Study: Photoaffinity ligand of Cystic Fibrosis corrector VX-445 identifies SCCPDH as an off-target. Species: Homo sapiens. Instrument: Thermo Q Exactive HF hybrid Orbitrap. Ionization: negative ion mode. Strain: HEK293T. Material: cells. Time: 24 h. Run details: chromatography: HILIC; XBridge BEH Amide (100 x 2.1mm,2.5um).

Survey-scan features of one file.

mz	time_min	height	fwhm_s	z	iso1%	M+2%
187.134	1.34	4.5e4	4	-	-	-
271.119	1.34	3.9e4	11	-	-	-
173.118	1.34	1.6e5	4	1	10	-
87.009	1.34	7.2e4	11	-	-	-
127.039	1.34	5.2e4	5	-	-	-
305.124	1.34	5.0e4	4	-	-	-
493.230	1.35	5.1e4	11	-	-	-
257.140	1.35	3.7e4	7	-	-	-
257.103	1.35	3.4e4	7	-	-	-
393.177	1.35	3.0e4	6	-	-	-
379.161	1.35	3.0e4	8	-	-	-
421.208	1.35	2.9e4	7	-	-	-
307.159	1.35	2.7e4	3	-	-	-
335.014	1.35	2.7e4	15	-	-	-
241.108	1.35	1.0e5	6	-	-	-
333.156	1.35	9.4e4	5	1	18	-
289.130	1.35	9.1e4	5	-	-	-
407.193	1.35	7.0e4	5	-	-	-
323.014	1.35	5.6e4	24	-	-	-
146.987	1.35	3.9e4	25	-	-	-
481.230	1.35	3.6e4	9	-	-	-
317.124	1.36	1.0e5	4	1	14	-
317.161	1.36	8.0e4	6	-	-	-
391.198	1.36	6.2e4	8	-	-	-
227.092	1.36	5.2e4	5	-	-	-
465.234	1.36	4.1e4	8	-	-	-
347.171	1.36	3.8e4	7	-	-	-
333.018	1.36	3.1e4	21	-	-	-
469.029	1.36	3.0e4	20	-	-	-
363.166	1.36	3.0e4	11	-	-	-
201.113	1.36	1.5e5	4	-	-	-
345.156	1.36	1.3e5	5	1	22	-
419.193	1.36	1.1e5	5	-	-	-
567.267	1.36	3.2e4	4	-	-	-
301.012	1.37	2.6e4	20	-	-	-
273.135	1.37	6.7e4	9	-	-	-
228.160	1.38	1.4e5	4	-	-	-
289.012	1.38	2.7e4	16	-	-	-
202.993	1.38	2.6e4	22	-	-	-
108.045	1.38	4.0e4	3	-	-	-
286.996	1.38	2.9e4	21	-	-	-
185.081	1.38	7.3e4	9	-	-	-
125.096	1.39	3.0e4	7	-	-	-
157.086	1.39	3.0e4	9	-	-	-
135.970	1.39	7.4e4	4	-	-	-
329.161	1.39	3.2e4	11	-	-	-
106.041	1.40	1.9e5	2	-	-	-
236.096	1.40	7.6e4	4	-	-	-
331.140	1.40	4.4e4	6	-	-	-
214.145	1.41	1.5e5	3	1	12	-
159.102	1.41	4.6e4	5	-	-	-
128.996	1.41	2.9e4	23	-	-	-
169.086	1.41	2.7e4	14	-	-	-
257.005	1.41	2.7e4	19	-	-	-
180.878	1.42	4.4e4	2	-	-	-
741.552	1.42	4.8e4	3	-	-	-
287.114	1.42	3.0e4	6	-	-	-
106.041	1.43	1.0e5	1	-	-	-
178.880	1.44	1.3e5	3	-	-	-
740.549	1.44	1.0e5	4	-	-	-
170.985	1.44	1.0e5	3	-	-	-
180.878	1.44	5.4e4	2	-	-	-
482.176	1.44	4.3e4	4	-	-	-
142.992	1.44	2.7e4	22	-	-	-
173.081	1.45	2.5e5	5	1	9	-
225.007	1.45	1.1e5	3	-	-	-
259.119	1.45	6.3e4	12	-	-	-
127.076	1.45	3.3e4	6	-	-	-
200.129	1.45	3.5e4	4	-	-	-
155.874	1.45	1.4e5	3	-	-	-
261.134	1.45	5.8e4	4	-	-	-
157.872	1.45	4.8e4	3	-	-	-
802.563	1.45	3.4e4	4	-	-	-
229.108	1.45	3.4e4	8	-	-	-
776.547	1.46	6.8e4	4	1	44	-
171.066	1.46	5.8e4	7	-	-	-
357.011	1.46	5.1e4	2	-	-	-
531.010	1.46	2.8e4	5	-	-	-
499.004	1.46	2.7e4	19	-	-	-
401.107	1.46	2.6e4	3	-	-	-
371.060	1.46	8.9e4	3	1	18	-
694.432	1.46	3.9e4	4	-	-	-
528.274	1.47	8.0e4	3	-	-	-
594.342	1.47	6.1e4	3	1	37	-
255.088	1.47	4.4e4	7	-	-	-
797.607	1.47	4.0e4	4	1	44	-
541.335	1.47	2.9e4	3	-	-	-
299.919	1.47	2.6e4	4	-	-	-
137.024	1.47	2.3e5	12	1	10	-
485.338	1.47	1.8e5	3	-	-	-
483.152	1.47	7.8e4	3	1	26	-
478.258	1.47	5.9e4	3	-	-	-
511.183	1.47	4.8e4	4	1	29	-
136.862	1.47	4.7e4	3	-	-	-
364.995	1.47	4.5e4	2	-	-	-
538.316	1.47	4.1e4	4	-	-	-
285.126	1.47	3.9e4	3	-	-	-
566.311	1.47	3.7e4	3	-	-	-
210.884	1.47	3.6e4	2	-	-	-
554.290	1.47	3.5e4	3	-	-	-
477.038	1.47	3.4e4	3	-	-	-
185.027	1.47	3.0e4	3	-	-	-
530.290	1.47	2.9e4	3	-	-	-
409.236	1.47	2.5e4	3	-	-	-
506.289	1.48	2.1e5	3	1	27	-
93.035	1.48	8.4e4	12	-	-	-
566.347	1.48	8.3e4	3	1	33	-
134.865	1.48	6.8e4	11	-	-	-
572.385	1.48	6.3e4	4	-	-	-
241.072	1.48	6.2e4	4	2	25	-
226.978	1.48	6.2e4	2	-	-	-
449.007	1.48	5.5e4	4	-	-	-
413.026	1.48	4.5e4	5	-	-	-
495.029	1.48	3.8e4	4	-	-	-
513.019	1.48	3.6e4	4	-	-	-
509.289	1.48	3.4e4	3	-	-	-
434.991	1.48	2.9e4	3	-	-	-
444.996	1.48	2.6e4	4	-	-	-
207.012	1.48	1.7e5	4	-	-	-
224.803	1.48	1.5e5	3	-	-	-
186.113	1.48	1.1e5	3	-	-	-
540.331	1.48	1.0e5	4	-	-	-
226.801	1.48	8.0e4	3	-	-	-
391.290	1.48	8.0e4	3	1	25	-
199.170	1.48	6.7e4	3	-	-	-
417.001	1.48	6.2e4	4	-	-	-
115.076	1.48	6.2e4	4	-	-	-
552.274	1.48	5.7e4	3	-	-	-
316.739	1.48	5.7e4	2	-	-	-
463.023	1.48	5.6e4	4	-	-	-
481.013	1.48	5.0e4	4	-	-	-
459.011	1.48	4.0e4	3	-	-	-
509.008	1.48	4.0e4	3	-	-	-
445.032	1.48	3.9e4	4	-	-	-
441.021	1.48	3.5e4	4	-	-	-
123.901	1.48	3.3e4	3	-	-	-
318.737	1.48	3.1e4	2	-	-	-
477.002	1.48	2.8e4	4	-	-	-
173.046	1.48	2.8e4	3	-	-	-
409.015	1.48	2.7e4	4	-	-	-
156.066	1.48	2.7e4	4	-	-	-
526.352	1.48	2.6e4	4	-	-	-
363.029	1.48	2.6e4	6	-	-	-
132.867	1.48	1.8e5	12	-	-	-
367.004	1.48	7.5e4	5	-	-	-
431.016	1.48	6.3e4	4	-	-	-
249.078	1.48	4.5e4	4	2	28	-
486.342	1.48	4.4e4	4	-	-	-
394.999	1.48	3.2e4	4	-	-	-
466.997	1.48	2.8e4	4	-	-	-
273.098	1.48	2.5e4	5	-	-	-
159.066	1.49	1.9e5	6	-	-	-
399.010	1.49	8.1e4	4	-	-	-
384.994	1.49	4.8e4	4	-	-	-
349.013	1.49	4.6e4	20	-	-	-
334.998	1.49	4.5e4	6	-	-	-
478.294	1.49	4.2e4	4	-	-	-
427.005	1.49	3.1e4	4	-	-	-
382.999	1.49	3.1e4	4	-	-	-
252.994	1.49	2.9e4	6	-	-	-
491.018	1.49	2.6e4	4	-	-	-
379.004	1.49	2.6e4	7	-	-	-
171.012	1.49	5.9e4	4	-	-	-
524.300	1.49	4.4e4	4	1	27	-
199.007	1.49	3.8e4	4	-	-	-
377.009	1.49	2.6e4	3	-	-	-
381.020	1.50	5.7e4	5	-	-	-
307.112	1.50	1.3e5	4	1	19	-
126.904	1.50	1.2e5	8	-	-	-
115.039	1.51	6.7e4	6	-	-	-
173.926	1.51	2.6e4	12	-	-	-
599.321	1.51	1.1e5	4	1	29	-
127.001	1.51	2.9e4	8	-	-	-
597.306	1.52	3.6e4	4	1	38	-
201.077	1.53	6.4e4	18	-	-	-
164.836	1.55	2.7e4	7	-	-	-
136.862	1.56	3.5e4	9	-	-	-
165.019	1.57	1.0e5	13	-	-	-
145.050	1.57	2.3e5	6	1	7	-
160.841	1.57	7.4e4	7	-	-	-
162.839	1.57	7.4e4	6	-	-	-
216.981	1.59	3.9e4	4	-	-	-
101.061	1.59	2.9e4	6	-	-	-
100.933	1.60	9.7e4	28	-	-	-
143.071	1.60	7.8e4	8	-	-	-
121.029	1.60	3.6e4	13	-	-	-
115.920	1.60	3.9e4	16	-	-	-
157.050	1.61	3.0e4	7	-	-	-
106.041	1.65	1.4e5	2	-	-	-
209.045	1.65	3.2e4	5	-	-	-
117.055	1.66	2.2e5	5	1	6	-
241.989	1.66	3.4e4	4	-	-	-
101.024	1.67	1.6e5	4	-	-	-
106.040	1.67	9.7e4	1	-	-	-
131.071	1.69	2.4e5	7	-	-	-
245.103	1.69	1.6e5	5	-	-	-
164.035	1.69	5.9e4	5	-	-	-
776.547	1.69	4.4e4	10	-	-	-
192.989	1.69	3.7e4	24	-	-	-
830.595	1.69	3.6e4	10	-	-	-
